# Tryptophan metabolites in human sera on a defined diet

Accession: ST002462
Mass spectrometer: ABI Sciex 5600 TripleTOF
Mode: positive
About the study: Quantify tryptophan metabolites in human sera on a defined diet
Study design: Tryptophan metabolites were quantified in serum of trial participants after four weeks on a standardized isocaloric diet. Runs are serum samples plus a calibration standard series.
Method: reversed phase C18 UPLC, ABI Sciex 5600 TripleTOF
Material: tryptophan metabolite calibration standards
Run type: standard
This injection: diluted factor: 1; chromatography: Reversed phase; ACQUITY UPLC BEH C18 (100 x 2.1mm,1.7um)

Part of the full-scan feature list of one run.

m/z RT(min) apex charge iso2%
155.086 17.02 7.2e1 - -
220.016 17.10 1.7e2 - -
342.200 17.10 1.3e2 - -
70.997 17.10 1.3e2 - -
171.098 17.10 1.3e2 - -
205.005 17.10 1.2e2 - -
109.111 17.10 1.1e2 - -
185.004 17.10 9.1e1 - -
149.109 17.10 8.6e1 - -
421.408 17.10 7.7e1 - -
133.943 17.10 7.2e1 - -
243.160 17.10 5.8e1 - -
182.982 17.14 1.8e2 - -
227.226 17.14 1.8e2 - -
139.125 17.14 1.8e2 - -
140.002 17.14 1.7e2 - -
125.998 17.14 1.7e2 - -
193.180 17.14 1.6e2 - -
229.244 17.14 1.6e2 - -
125.118 17.14 1.5e2 - -
157.100 17.14 1.3e2 - -
237.209 17.14 1.3e2 - -
251.193 17.14 1.3e2 - -
95.093 17.14 1.1e2 - -
168.090 17.14 1.1e2 - -
155.122 17.14 1.0e2 - -
113.070 17.14 7.1e1 - -
84.004 17.17 2.2e2 - -
121.040 17.17 2.2e2 - -
281.281 17.17 2.1e2 - -
413.010 17.17 1.6e2 - -
103.965 17.17 1.5e2 - -
327.120 17.17 1.4e2 - -
356.340 17.17 1.4e2 - -
285.313 17.17 1.2e2 - -
84.051 17.17 1.1e2 - -
326.420 17.17 1.1e2 - -
229.166 17.17 9.9e1 - -
265.174 17.17 8.9e1 - -
253.247 17.17 8.9e1 - -
340.398 17.17 8.8e1 - -
56.015 17.17 7.9e1 - -
209.143 17.17 7.3e1 - -
241.210 17.17 7.0e1 - -
186.242 17.17 6.0e1 - -
471.284 17.21 2.0e2 - -
469.389 17.21 1.3e2 - -
333.160 17.25 2.1e2 - -
395.382 17.25 2.0e2 - -
475.299 17.25 2.0e2 - -
251.156 17.25 1.9e2 - -
373.322 17.25 1.8e2 - -
226.978 17.25 1.6e2 - -
185.136 17.25 1.5e2 - -
211.193 17.25 1.2e2 - -
303.179 17.25 1.2e2 - -
239.155 17.25 1.2e2 - -
381.328 17.25 1.1e2 - -
279.161 17.25 9.9e1 - -
321.282 17.25 9.9e1 - -
237.176 17.25 8.9e1 - -
235.121 17.25 7.6e1 - -
279.127 17.33 2.2e2 - -
438.403 17.33 1.9e2 - -
275.196 17.33 1.7e2 - -
323.191 17.33 1.4e2 - -
351.224 17.33 1.4e2 - -
253.211 17.33 1.4e2 - -
372.150 17.33 1.3e2 - -
293.172 17.33 1.2e2 - -
309.241 17.33 1.2e2 - -
355.115 17.33 1.2e2 - -
266.206 17.33 1.2e2 - -
199.191 17.33 1.1e2 - -
54.036 17.33 1.1e2 - -
253.175 17.33 1.1e2 - -
299.257 17.33 9.7e1 - -
206.111 17.33 9.5e1 - -
167.126 17.33 9.2e1 - -
373.148 17.33 8.8e1 - -
271.185 17.33 8.3e1 - -
224.096 17.33 7.5e1 - -
200.097 17.33 7.0e1 - -
273.201 17.37 2.2e2 - -
164.162 17.37 2.1e2 - -
171.118 17.37 2.0e2 - -
187.081 17.37 1.9e2 - -
220.206 17.37 1.8e2 - -
359.340 17.37 1.7e2 - -
215.150 17.37 1.7e2 - -
178.179 17.37 1.7e2 - -
128.971 17.37 1.7e2 - -
357.327 17.37 1.7e2 - -
226.206 17.37 1.7e2 - -
302.182 17.37 1.7e2 - -
91.062 17.37 1.6e2 - -
175.168 17.37 1.5e2 - -
267.153 17.37 1.4e2 - -
285.166 17.37 1.4e2 - -
239.265 17.37 1.4e2 - -
193.107 17.37 1.4e2 - -
369.238 17.37 1.3e2 - -
293.244 17.37 1.3e2 - -
158.170 17.37 1.2e2 - -
163.093 17.37 1.2e2 - -
156.136 17.37 1.2e2 - -
227.159 17.37 1.1e2 - -
325.201 17.37 1.1e2 - -
197.176 17.37 9.8e1 - -
97.073 17.37 9.6e1 - -
309.208 17.37 9.5e1 - -
388.302 17.37 9.1e1 - -
178.143 17.37 8.9e1 - -
181.145 17.37 8.5e1 - -
257.163 17.37 8.2e1 - -
137.072 17.37 8.2e1 - -
393.259 17.40 1.7e2 - -
115.104 17.40 1.7e2 - -
125.103 17.40 1.6e2 - -
94.073 17.40 1.5e2 - -
92.045 17.40 1.4e2 - -
102.137 17.40 1.2e2 - -
235.159 17.40 1.2e2 - -
61.012 17.40 1.1e2 - -
153.107 17.40 1.1e2 - -
213.171 17.40 1.1e2 - -
88.119 17.40 1.0e2 - -
209.139 17.40 1.0e2 - -
185.005 17.40 1.0e2 - -
135.093 17.40 9.4e1 - -
329.198 17.40 8.7e1 - -
79.028 17.40 8.5e1 - -
57.056 17.40 8.1e1 - -
147.129 17.40 7.3e1 - -
327.185 17.40 7.1e1 - -
133.944 17.40 7.0e1 - -
213.210 17.40 6.8e1 - -
137.110 17.40 6.2e1 - -
140.107 17.40 6.2e1 - -
251.210 17.44 1.5e2 - -
191.126 17.44 9.1e1 - -
223.194 17.44 8.2e1 - -
168.089 17.44 7.8e1 - -
207.124 17.48 1.2e2 - -
277.175 17.48 6.4e1 - -
52.009 17.52 5.4e1 - -
53.847 17.60 1.1e2 - -
151.146 17.60 8.1e1 - -
130.172 17.60 4.6e1 - -
192.158 17.63 5.9e1 - -
72.086 17.63 2.2e1 - -
111.055 17.67 6.2e1 - -
283.210 17.71 2.1e2 - -
311.186 17.71 1.8e2 - -
242.312 17.71 1.7e2 - -
455.373 17.71 1.4e2 - -
209.142 17.71 1.3e2 - -
179.126 17.71 1.2e2 - -
137.074 17.71 1.2e2 - -
235.124 17.71 1.2e2 - -
211.121 17.71 1.1e2 - -
174.099 17.71 9.9e1 - -
223.119 17.71 9.1e1 - -
295.154 17.71 9.1e1 - -
149.075 17.71 8.6e1 - -
235.156 17.71 8.3e1 - -
207.197 17.71 8.3e1 - -
203.126 17.71 7.3e1 - -
299.184 17.71 7.3e1 - -
373.318 17.71 7.3e1 - -
111.126 17.71 6.8e1 - -
120.092 17.71 6.7e1 - -
143.094 17.71 4.9e1 - -
177.075 17.71 4.2e1 - -
393.262 17.79 1.7e2 - -
329.198 17.79 1.2e2 - -
138.990 17.79 1.2e2 - -
240.223 17.79 9.7e1 - -
171.167 17.79 7.8e1 - -
210.139 17.79 7.8e1 - -
242.149 17.79 7.8e1 - -
141.107 17.79 7.4e1 - -
116.154 17.79 7.0e1 - -
251.192 17.79 6.3e1 - -
137.128 17.83 9.7e1 - -
219.160 17.83 7.9e1 - -
326.418 17.83 7.1e1 - -
153.073 17.83 7.0e1 - -
91.020 17.83 5.6e1 - -
301.178 17.94 2.0e2 - -
220.138 17.94 1.7e2 - -
430.298 17.94 1.2e2 - -
197.103 17.94 1.1e2 - -
109.093 17.94 1.0e2 - -
273.204 17.98 1.7e2 - -
218.133 17.98 1.6e2 - -
193.144 17.98 1.6e2 - -
226.206 17.98 1.5e2 - -
91.513 17.98 1.4e2 - -
365.184 17.98 1.3e2 - -
385.232 17.98 1.2e2 - -
215.115 17.98 1.2e2 - -
123.092 17.98 1.1e2 - -
293.212 17.98 1.1e2 - -
306.198 17.98 1.1e2 - -
229.168 17.98 1.1e2 - -
269.167 17.98 1.0e2 - -
166.008 17.98 9.2e1 - -
185.006 17.98 8.4e1 - -
163.127 17.98 8.3e1 - -
211.118 17.98 8.3e1 - -
372.149 17.98 8.3e1 - -
243.914 17.98 8.0e1 - -
167.123 17.98 7.0e1 - -
107.095 17.98 6.6e1 - -
141.995 17.98 6.4e1 - -
252.156 17.98 5.4e1 - -
99.958 18.02 8.1e1 - -
79.006 18.02 5.5e1 - -
261.160 18.06 2.0e2 - -
253.139 18.06 1.7e2 - -
352.358 18.06 1.4e2 - -
196.127 18.06 1.2e2 - -
144.081 18.06 1.1e2 - -
311.225 18.06 1.0e2 - -
266.202 18.06 9.7e1 - -
148.104 18.06 9.3e1 - -
138.994 18.06 9.3e1 - -
200.098 18.06 9.2e1 - -
204.162 18.06 8.0e1 - -
111.090 18.06 7.5e1 - -
371.365 18.09 2.2e2 - -
325.311 18.09 2.2e2 - -
383.343 18.09 1.8e2 - -
251.213 18.09 1.8e2 - -
113.142 18.09 1.8e2 - -
91.062 18.09 1.7e2 - -
341.349 18.09 1.5e2 - -
70.997 18.09 1.5e2 - -
283.298 18.09 1.5e2 - -
74.066 18.09 1.2e2 - -
211.193 18.09 1.1e2 - -
149.108 18.09 1.0e2 - -
125.119 18.09 1.0e2 - -
461.390 18.09 1.0e2 - -
90.984 18.09 9.7e1 - -
429.368 18.09 9.2e1 - -
97.073 18.09 9.2e1 - -
100.084 18.09 8.7e1 - -
343.212 18.09 8.6e1 - -
132.078 18.09 8.2e1 - -
386.366 18.09 8.0e1 - -
105.963 18.09 7.9e1 - -
219.087 18.09 7.3e1 - -
280.130 18.09 6.6e1 - -
223.195 18.09 6.5e1 - -
263.191 18.09 6.5e1 - -
101.068 18.09 6.3e1 - -
135.057 18.09 6.3e1 - -
113.044 18.09 6.1e1 - -
227.227 18.09 5.5e1 - -
135.939 18.09 5.4e1 - -
95.057 18.09 5.3e1 - -
145.138 18.09 5.2e1 - -
113.973 18.09 5.0e1 - -
268.138 18.13 1.6e2 - -
221.178 18.13 1.3e2 - -
327.119 18.13 1.2e2 - -
395.380 18.13 1.1e2 - -
181.106 18.13 1.0e2 - -
177.074 18.13 7.3e1 - -
130.100 18.13 4.9e1 - -
57.056 18.17 7.3e1 - -
59.053 18.17 6.3e1 - -
92.044 18.21 1.4e2 - -
207.122 18.21 9.6e1 - -
266.179 18.21 7.6e1 - -
220.207 18.25 1.7e2 - -
213.133 18.25 1.6e2 - -
496.486 18.25 1.6e2 - -
277.175 18.25 1.2e2 - -
317.147 18.25 1.1e2 - -
257.169 18.25 1.0e2 - -
255.730 18.25 9.3e1 - -
224.098 18.25 9.2e1 - -
309.239 18.25 9.1e1 - -
255.154 18.25 9.1e1 - -
203.128 18.25 7.9e1 - -
249.213 18.25 7.8e1 - -
258.129 18.25 7.4e1 - -
265.172 18.25 7.1e1 - -
141.973 18.25 6.6e1 - -
123.127 18.25 6.1e1 - -
130.172 18.25 6.0e1 - -
213.102 18.25 6.0e1 - -
93.078 18.25 5.4e1 - -
87.070 18.25 5.3e1 - -
297.171 18.29 6.1e1 - -
207.158 18.29 5.3e1 - -
273.199 18.32 1.7e2 - -
267.152 18.32 1.6e2 - -
171.099 18.32 1.2e2 - -
235.124 18.32 1.0e2 - -
197.139 18.32 1.0e2 - -
257.278 18.32 8.4e1 - -
207.197 18.32 7.2e1 - -
67.046 18.32 7.0e1 - -
135.129 18.32 5.0e1 - -
120.092 18.32 4.8e1 - -
181.142 18.40 7.4e1 - -
283.207 18.48 8.5e1 - -
137.977 18.48 6.2e1 - -
149.075 18.48 6.1e1 - -
147.107 18.48 5.6e1 - -
81.057 18.48 5.6e1 - -
119.098 18.48 5.5e1 - -
141.998 18.48 5.5e1 - -
130.120 18.48 4.1e1 - -
161.028 18.52 6.3e1 - -
128.096 18.52 3.7e1 - -
138.994 18.55 6.2e1 - -
88.083 18.55 4.9e1 - -
443.392 18.59 2.0e2 - -
369.239 18.59 2.0e2 - -
437.405 18.59 1.5e2 - -
221.177 18.59 1.4e2 - -
121.111 18.59 1.3e2 - -
293.173 18.59 1.2e2 - -
168.091 18.59 1.1e2 - -
211.132 18.59 1.1e2 - -
225.139 18.59 1.0e2 - -
174.100 18.59 9.6e1 - -
219.093 18.59 8.8e1 - -
109.091 18.59 8.7e1 - -
215.111 18.59 8.0e1 - -
175.168 18.59 7.4e1 - -
339.187 18.59 6.9e1 - -
95.057 18.59 6.6e1 - -
133.042 18.59 5.7e1 - -
367.348 18.63 1.7e2 - -
257.167 18.63 1.2e2 - -
138.990 18.63 9.0e1 - -
52.008 18.63 5.1e1 - -
75.951 18.63 4.4e1 - -
341.138 18.71 2.0e2 - -
338.386 18.71 1.6e2 - -
197.103 18.71 1.6e2 - -
218.136 18.71 1.3e2 - -
249.142 18.71 1.2e2 - -
263.160 18.71 1.1e2 - -
280.195 18.71 1.1e2 - -
297.281 18.71 1.1e2 - -
351.225 18.71 1.1e2 - -
331.253 18.71 1.1e2 - -
268.138 18.71 1.1e2 - -
151.145 18.71 1.1e2 - -
117.080 18.71 8.3e1 - -
201.142 18.71 7.7e1 - -
253.247 18.71 7.5e1 - -
309.244 18.71 7.1e1 - -
214.114 18.71 5.9e1 - -
313.183 18.78 2.1e2 - -
234.119 18.78 1.9e2 - -
295.191 18.78 1.4e2 - -
384.374 18.78 1.1e2 - -
309.169 18.78 1.0e2 - -
253.139 18.78 9.7e1 - -
84.953 18.78 6.0e1 - -
151.092 18.78 5.4e1 - -
86.104 18.78 4.7e1 - -
270.313 18.82 1.7e2 - -
220.205 18.82 1.6e2 - -
307.190 18.82 1.3e2 - -
211.195 18.82 1.2e2 - -
266.205 18.82 9.7e1 - -
281.172 18.82 8.4e1 - -
365.317 18.82 8.1e1 - -
111.092 18.82 7.7e1 - -
144.081 18.82 7.6e1 - -
269.244 18.82 7.2e1 - -
177.074 18.82 6.8e1 - -
143.120 18.82 5.2e1 - -
74.102 18.82 3.7e1 - -
163.129 18.86 9.1e1 - -
207.159 18.86 8.5e1 - -
200.096 18.86 7.8e1 - -
69.021 18.86 4.6e1 - -
135.092 18.86 4.2e1 - -
373.322 18.90 2.1e2 - -
427.300 18.90 2.0e2 - -
226.977 18.90 1.9e2 - -
359.341 18.90 1.3e2 - -
269.170 18.90 1.3e2 - -
430.301 18.90 1.3e2 - -
420.374 18.90 1.2e2 - -
461.386 18.90 1.2e2 - -
437.401 18.90 1.1e2 - -
277.215 18.90 1.0e2 - -
109.094 18.90 9.3e1 - -
139.088 18.90 8.9e1 - -
